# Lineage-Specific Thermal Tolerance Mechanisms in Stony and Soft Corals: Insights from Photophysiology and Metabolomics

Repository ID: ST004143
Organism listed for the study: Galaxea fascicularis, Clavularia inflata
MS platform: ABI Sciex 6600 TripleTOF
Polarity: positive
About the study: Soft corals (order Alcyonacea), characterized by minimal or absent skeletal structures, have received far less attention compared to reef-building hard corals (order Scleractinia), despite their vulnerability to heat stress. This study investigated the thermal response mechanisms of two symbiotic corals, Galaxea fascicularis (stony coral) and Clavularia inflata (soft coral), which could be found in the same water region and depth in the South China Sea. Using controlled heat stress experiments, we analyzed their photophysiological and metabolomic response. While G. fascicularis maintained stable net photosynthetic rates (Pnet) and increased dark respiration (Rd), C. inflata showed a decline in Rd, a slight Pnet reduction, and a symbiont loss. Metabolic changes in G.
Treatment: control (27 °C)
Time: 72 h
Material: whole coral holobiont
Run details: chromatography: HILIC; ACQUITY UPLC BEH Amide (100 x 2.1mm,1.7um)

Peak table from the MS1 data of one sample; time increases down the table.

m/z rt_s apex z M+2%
261.088 118 1.3e6 - -
199.078 118 1.0e7 - -
811.601 118 7.3e6 - -
222.057 118 4.2e6 - -
592.224 118 2.7e6 - -
773.520 118 2.5e6 - -
324.145 118 1.8e6 - -
993.693 119 1.1e7 1 24
772.572 119 6.5e6 1 -
616.202 119 5.6e6 - -
118.118 119 3.3e6 - -
979.677 119 3.2e6 - -
709.339 119 3.1e6 - -
781.485 119 2.7e6 - -
624.439 119 2.6e6 - -
421.354 119 2.3e6 - -
406.136 119 2.2e6 2 -
184.046 119 2.1e6 - -
913.736 119 1.8e6 - -
414.125 119 1.5e6 - -
389.156 119 1.3e6 - -
813.299 119 1.2e6 - -
719.240 119 1.1e6 - -
562.431 120 1.4e7 1 -
615.209 120 8.5e6 - -
512.267 120 7.8e6 - -
806.322 120 6.3e6 1 -
906.410 120 5.7e6 1 22
118.128 120 4.0e6 - -
433.107 120 2.7e6 - -
789.297 120 2.2e6 - -
724.572 120 2.2e6 - -
333.158 120 1.9e6 - -
676.465 120 1.7e6 - -
154.061 120 1.6e6 - -
862.571 120 1.4e6 - -
87.092 120 1.3e6 - -
504.672 120 1.2e6 - -
83.060 120 1.5e7 - -
198.089 120 1.2e7 - -
198.098 120 3.1e6 - -
198.102 120 2.7e6 - -
774.585 120 2.5e6 - -
162.077 120 2.3e6 - -
127.039 120 2.2e6 - -
323.149 120 2.0e6 - -
257.136 120 1.8e6 - -
214.109 120 1.6e6 - -
201.113 120 1.5e6 - -
257.128 120 1.5e6 - -
473.196 120 1.4e6 - -
205.084 120 1.3e6 - -
472.363 120 1.3e6 - -
119.060 120 1.3e6 - -
178.134 120 1.2e6 - -
107.060 120 1.2e6 - -
135.092 120 1.2e6 - -
168.066 121 1.6e7 - -
96.044 121 1.4e7 - -
277.227 121 4.9e6 - -
398.326 121 4.7e6 1 -
745.488 121 4.6e6 1 -
494.348 121 4.3e6 1 -
530.494 121 4.1e6 1 -
416.279 121 3.3e6 - -
728.569 121 2.9e6 - -
80.050 121 2.4e6 - -
723.419 121 2.2e6 - -
196.169 121 2.2e6 - -
292.129 121 2.2e6 - -
97.028 121 2.1e6 - -
750.544 121 1.8e6 - -
547.234 121 1.6e6 - -
705.409 121 1.5e6 - -
81.034 121 1.3e6 - -
132.102 121 1.3e6 - -
592.453 121 1.1e6 - -
290.269 122 1.5e7 1 -
767.469 122 1.0e7 1 -
586.371 122 8.3e6 1 -
98.060 122 5.8e6 - -
357.132 122 3.7e6 - -
109.028 122 2.5e6 - -
452.214 122 1.2e6 - -
808.579 122 1.1e6 - -
415.171 122 1.3e7 1 -
429.187 122 1.1e7 1 -
397.160 122 8.1e6 - -
541.222 122 7.2e6 - -
458.177 122 3.5e6 - -
384.177 122 2.7e6 - -
421.118 122 2.4e6 - -
535.204 122 2.2e6 - -
432.198 122 1.9e6 - -
384.148 122 1.6e6 - -
674.267 122 1.5e6 - -
640.236 122 1.4e6 - -
73.919 122 1.3e6 - -
101.035 122 1.3e6 - -
349.274 122 1.1e6 - -
696.541 123 1.2e7 1 16
832.593 123 4.8e6 - -
516.478 123 3.3e6 - -
411.358 123 2.3e6 - -
529.224 123 2.3e6 - -
507.356 123 1.8e6 - -
418.295 123 1.6e6 - -
714.552 123 1.6e6 - -
520.333 123 1.5e6 - -
1009.688 123 1.4e6 - -
453.127 123 1.2e6 - -
98.097 123 1.1e6 - -
556.382 124 1.2e7 1 -
534.400 124 7.9e6 1 -
344.145 124 6.5e6 - -
534.488 124 4.6e6 1 -
438.368 124 2.2e6 - -
176.035 124 1.8e6 - -
439.111 124 1.4e6 - -
262.253 124 1.4e6 - -
629.354 124 1.3e6 - -
112.051 124 1.3e6 - -
703.266 124 1.1e6 - -
400.171 124 1.9e6 - -
550.222 124 1.8e6 - -
361.151 124 1.8e6 - -
433.182 124 1.8e6 - -
684.396 124 1.7e6 - -
682.526 124 1.5e6 - -
444.198 124 1.5e6 - -
414.187 124 1.2e6 - -
299.201 124 1.2e6 - -
424.171 124 1.1e6 - -
99.055 125 1.4e7 - -
842.589 125 1.2e7 1 -
542.367 125 5.7e6 1 -
520.384 125 2.8e6 - -
833.597 125 2.6e6 1 -
799.596 125 1.7e6 - -
213.113 125 1.6e6 - -
351.216 125 1.6e6 - -
139.087 125 1.4e6 - -
739.664 125 1.2e6 - -
689.254 125 1.2e6 - -
544.340 125 1.2e6 - -
126.091 125 1.1e6 - -
88.076 125 1.1e6 - -
974.583 126 5.6e6 - -
130.159 126 2.2e6 - -
786.661 126 2.2e6 1 -
947.556 126 1.8e6 - -
253.145 126 1.6e6 - -
81.045 126 1.6e6 - -
925.576 126 1.3e6 - -
976.590 126 1.3e6 - -
345.206 126 3.4e6 - -
973.572 126 2.7e6 - -
201.113 126 1.4e6 - -
990.578 126 1.3e6 - -
297.185 127 2.1e6 - -
289.139 127 1.7e6 - -
892.631 127 1.7e6 - -
137.107 127 1.5e6 - -
904.593 127 1.3e6 - -
290.123 127 1.3e6 - -
923.560 127 1.1e6 - -
633.451 127 1.1e6 - -
746.630 128 5.1e6 1 -
448.342 128 4.4e6 1 -
946.552 128 2.9e6 - -
508.292 128 2.7e6 1 -
708.533 128 2.2e6 - -
772.646 128 1.7e6 - -
597.240 128 1.6e6 - -
762.655 128 1.3e6 - -
609.452 128 1.2e6 - -
756.614 128 6.5e6 1 -
874.611 128 6.4e6 - -
948.567 128 4.7e6 1 -
972.568 128 4.5e6 - -
975.587 128 3.0e6 - -
860.600 128 2.8e6 1 -
806.631 128 2.7e6 1 -
547.253 128 1.8e6 - -
784.645 128 1.7e6 - -
979.538 128 1.5e6 - -
116.107 128 1.3e6 - -
178.109 128 1.2e6 - -
977.523 128 1.2e6 - -
770.632 128 1.1e6 - -
331.227 128 1.1e6 - -
224.164 129 9.6e6 1 -
776.582 129 8.2e6 1 -
814.589 129 4.5e6 - -
780.614 129 3.8e6 1 -
347.221 129 3.0e6 - -
513.307 129 1.5e6 - -
549.267 129 1.5e6 - -
185.082 129 1.3e6 - -
869.683 129 1.2e6 - -
